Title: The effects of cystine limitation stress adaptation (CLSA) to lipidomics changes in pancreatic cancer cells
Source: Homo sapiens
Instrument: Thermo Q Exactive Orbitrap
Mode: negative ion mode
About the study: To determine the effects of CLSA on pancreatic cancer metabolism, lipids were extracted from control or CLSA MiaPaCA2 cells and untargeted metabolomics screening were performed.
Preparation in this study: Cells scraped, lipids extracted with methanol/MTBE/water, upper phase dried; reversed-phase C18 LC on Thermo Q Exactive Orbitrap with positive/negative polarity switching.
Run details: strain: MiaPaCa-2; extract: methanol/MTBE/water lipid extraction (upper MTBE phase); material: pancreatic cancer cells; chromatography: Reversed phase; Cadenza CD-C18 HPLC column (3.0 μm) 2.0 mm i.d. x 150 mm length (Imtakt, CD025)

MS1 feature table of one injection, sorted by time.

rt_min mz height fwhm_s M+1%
25.53 253.1447 1.1e5 48 -
25.53 329.1245 1.0e5 40 -
25.53 245.0669 9.8e4 53 -
25.53 172.0988 9.6e4 29 -
25.53 283.1189 9.5e4 37 -
25.53 377.1824 9.3e4 40 -
25.53 393.1771 9.1e4 87 -
25.53 358.9953 9.0e4 74 -
25.53 241.0722 5.9e4 58 -
25.58 273.0168 2.5e5 39 -
25.58 301.1296 2.4e5 30 -
25.58 337.0296 1.7e5 133 -
25.58 391.0018 1.5e5 14 -
25.58 299.1505 1.3e5 14 -
25.58 204.9739 7.3e4 31 -
25.58 371.0152 5.7e4 55 -
25.58 151.0887 5.4e4 23 -
25.64 995.6726 3.6e5 14 -
25.64 359.1351 1.7e5 26 -
25.64 423.3273 1.7e5 21 -
25.64 190.0154 8.0e4 55 -
25.64 313.2388 7.5e4 36 -
25.64 216.0964 6.8e4 21 -
25.64 225.1138 6.5e4 58 -
25.64 249.0983 4.6e4 20 -
25.67 902.6890 3.1e5 14 46
25.67 863.6639 2.8e5 14 -
25.67 876.6869 2.8e5 11 -
25.67 355.0203 2.0e5 84 -
25.67 849.6696 1.8e5 18 -
25.67 162.0205 6.0e4 33 -
25.71 469.0297 1.3e5 322 -
25.71 433.0121 6.9e4 77 -
25.71 167.0721 5.5e4 18 -
25.77 250.1451 1.3e5 48 -
25.77 257.0058 7.0e4 52 -
25.77 383.0148 6.1e4 58 -
25.82 992.6703 4.7e5 13 -
25.82 922.4061 2.8e5 10 -
25.82 259.0010 2.7e5 124 -
25.82 323.0139 2.5e5 46 -
25.82 704.6596 2.5e5 12 -
25.82 226.9954 1.9e5 64 -
25.82 594.9643 7.7e4 55 -
25.82 287.0327 7.2e4 40 -
25.82 160.9770 5.9e4 41 -
25.88 705.6637 2.3e5 12 -
25.88 926.7261 1.2e5 15 -
25.88 199.0619 1.2e5 29 -
25.88 205.0723 1.2e5 55 -
25.88 203.0569 1.1e5 55 -
25.88 494.9698 1.1e5 41 -
25.88 155.0359 5.4e4 29 -
25.93 846.6289 2.1e5 12 -
25.93 986.7632 1.6e5 22 -
25.93 213.0385 1.4e5 29 -
25.93 810.6433 1.3e5 12 -
25.93 241.1449 1.0e5 71 -
25.93 509.2240 1.0e5 29 -
25.93 226.9665 1.0e5 44 -
25.93 455.0140 9.1e4 32 -
25.93 194.0829 8.8e4 55 -
25.93 293.1761 7.9e4 31 -
25.93 253.1085 6.6e4 34 -
25.93 440.9985 5.3e4 37 -
25.97 943.6878 9.7e4 15 -
25.97 367.2646 9.6e4 40 -
25.97 146.9669 9.2e4 16 -
25.97 185.1190 9.1e4 34 -
25.97 144.9244 8.8e4 29 -
25.97 231.1242 7.5e4 32 -
25.97 141.0566 5.0e4 37 -
26.02 384.9358 2.1e5 28 -
26.02 452.9234 9.5e4 16 -
26.02 264.9346 9.3e4 22 -
26.02 291.1451 8.6e4 58 -
26.02 332.9222 8.3e4 28 -
26.02 421.1720 6.7e4 37 -
26.02 242.9437 6.7e4 22 -
26.02 303.0076 6.5e4 28 -
26.02 421.2086 6.4e4 37 -
26.02 168.9901 6.1e4 31 -
26.02 321.0182 6.0e4 35 -
26.02 290.1328 5.8e4 37 -
26.02 331.1765 5.5e4 24 -
26.02 211.1345 5.3e4 31 -
26.08 812.6589 4.4e5 10 -
26.08 992.7390 1.7e5 13 51
26.08 230.9864 1.6e5 238 -
26.08 347.1351 1.6e5 19 -
26.08 423.0079 9.7e4 22 -
26.08 804.5808 9.7e4 41 -
26.08 333.0182 9.1e4 74 -
26.08 257.1398 9.1e4 58 -
26.08 353.0048 8.9e4 49 -
26.08 178.9785 7.3e4 34 -
26.08 255.1969 7.1e4 80 -
26.08 165.0202 7.0e4 64 -
26.08 264.9916 6.1e4 67 -
26.08 167.0721 6.1e4 25 -
26.08 521.2237 5.9e4 17 -
26.08 461.2397 5.9e4 28 -
26.08 186.1143 5.6e4 24 -
26.08 197.9638 5.5e4 29 -
26.08 275.1499 5.3e4 31 -
26.08 451.1827 5.1e4 22 -
26.08 473.2829 5.1e4 27 -
26.08 285.2074 5.0e4 37 -
26.08 407.1564 4.9e4 34 -
26.13 784.6274 1.8e5 17 -
26.13 289.0931 1.1e5 129 -
26.13 373.1509 9.4e4 40 -
26.13 962.7660 8.0e4 13 -
26.13 451.0391 7.9e4 24 -
26.13 159.9801 6.8e4 61 -
26.13 227.0547 6.6e4 44 -
26.13 375.1299 6.4e4 25 -
26.13 186.0859 6.3e4 32 -
26.13 301.0930 6.2e4 22 -
26.13 345.1195 6.2e4 22 -
26.13 676.6287 6.1e4 13 -
26.13 449.0234 6.1e4 41 -
26.13 553.2498 5.1e4 25 -
26.13 503.2500 5.0e4 25 -
26.13 166.0518 4.6e4 41 -
26.19 944.9485 1.5e5 44 -
26.19 146.0549 1.4e5 48 -
26.19 505.2291 7.8e4 28 -
26.19 501.0360 6.8e4 25 -
26.19 433.0485 6.4e4 27 -
26.19 247.0011 5.9e4 41 -
26.19 301.1659 5.7e4 22 -
26.19 549.2550 5.6e4 41 -
26.19 174.0860 5.6e4 52 -
26.19 415.0215 5.5e4 25 -
26.19 319.0026 5.4e4 28 -
26.19 241.0332 5.4e4 28 -
26.19 172.0988 5.3e4 37 -
26.19 487.1806 4.8e4 20 -
26.24 786.6428 5.3e5 15 46
26.24 984.6959 3.2e5 12 55
26.24 968.7385 2.3e5 19 63
26.24 308.9982 1.9e5 270 -
26.24 941.7020 1.7e5 20 -
26.24 149.0253 1.1e5 22 -
26.24 219.1031 8.9e4 166 -
26.24 403.0212 5.0e4 44 -
26.29 213.1502 8.5e4 180 -
26.29 483.0455 7.8e4 52 -
26.33 938.6966 3.0e5 15 -
26.33 379.1615 8.9e4 28 -
26.33 694.9606 7.1e4 34 -
26.33 239.0150 6.6e4 28 -
26.33 419.1562 6.2e4 41 -
26.33 477.1983 6.2e4 37 -
26.33 994.9434 5.9e4 28 -
26.33 377.1822 5.8e4 25 -
26.33 533.0421 5.6e4 25 -
26.39 577.5939 1.5e5 37 -
26.44 271.1914 6.8e4 56 -
26.48 694.0586 5.1e5 7 -
26.48 980.7758 1.5e5 12 -
26.48 373.1871 1.5e5 39 -
26.48 744.9570 1.2e5 18 -
26.48 188.1016 1.1e5 77 -
26.48 351.0087 1.1e5 34 -
26.48 644.9625 9.9e4 113 -
26.48 320.9985 9.6e4 44 -
26.48 187.1346 9.5e4 34 -
26.48 447.0273 9.3e4 24 -
26.52 794.6926 3.9e5 12 62
26.52 1114.7653 2.0e5 9 -
26.52 736.6485 1.5e5 9 -
26.52 402.0069 1.4e5 25 -
26.52 151.0885 9.8e4 47 -
26.52 144.0675 9.7e4 37 -
26.52 473.2037 8.5e4 22 -
26.52 397.0310 8.2e4 34 -
26.56 954.7607 2.0e5 12 -
26.56 405.0172 1.4e5 317 -
26.56 369.0360 1.3e5 47 -
26.56 163.0522 1.3e5 94 -
26.59 722.6705 4.1e5 8 35
26.59 956.7383 3.6e5 14 -
26.59 294.9824 3.1e5 194 -
26.59 180.9901 1.7e5 241 -
26.59 894.9498 1.5e5 62 -
26.59 724.6491 1.2e5 18 -
26.59 594.9642 1.1e5 89 -
26.59 149.0253 9.8e4 49 -
26.59 217.1086 8.9e4 18 -
26.59 203.0344 7.9e4 35 -
26.59 421.2085 5.7e4 38 -
26.64 955.7176 2.7e5 10 -
26.64 435.1878 2.2e5 38 -
26.64 756.6778 1.5e5 11 -
26.64 407.1928 1.1e5 49 -
26.64 447.2239 1.1e5 35 -
26.64 475.2189 1.0e5 37 -
26.64 537.2555 8.5e4 18 -
